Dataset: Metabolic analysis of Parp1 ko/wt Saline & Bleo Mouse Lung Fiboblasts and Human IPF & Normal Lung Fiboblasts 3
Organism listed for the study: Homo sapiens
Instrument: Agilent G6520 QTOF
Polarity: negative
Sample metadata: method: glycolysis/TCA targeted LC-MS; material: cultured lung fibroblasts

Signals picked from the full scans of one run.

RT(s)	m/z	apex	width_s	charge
335	309.170	8.9e2	27	-
335	171.101	8.0e2	55	-
335	311.163	7.5e2	10	-
335	188.020	6.9e2	4	-
335	239.015	5.8e2	9	-
336	295.227	1.1e3	29	-
336	317.119	1.1e3	28	-
336	280.232	6.5e2	16	-
336	373.175	6.1e2	13	-
338	377.080	9.2e2	8	-
338	125.024	6.8e2	21	-
338	884.004	6.8e2	42	-
338	325.186	5.9e2	6	-
339	115.072	1.7e3	55	-
339	310.144	1.0e3	17	-
339	228.202	9.1e2	22	-
339	347.010	8.1e2	30	-
339	311.169	6.5e2	7	-
340	215.163	1.1e3	31	-
341	242.216	7.2e2	9	-
342	221.067	6.5e2	7	-
342	556.277	6.2e2	9	-
344	294.110	1.1e3	8	-
344	329.244	7.9e2	17	-
344	156.990	6.3e2	29	-
344	345.126	6.2e2	6	-
345	294.069	1.7e3	47	-
345	181.060	1.2e3	28	-
345	177.040	8.6e2	19	-
345	351.217	8.1e2	24	-
347	294.116	1.1e3	11	-
347	277.021	1.0e3	11	-
347	353.049	9.4e2	23	-
347	715.974	8.3e2	9	-
347	295.227	8.2e2	6	-
347	328.109	6.8e2	13	-
347	263.052	6.3e2	10	-
348	154.946	8.7e2	51	-
348	209.074	6.5e2	26	-
348	201.033	6.4e2	6	-
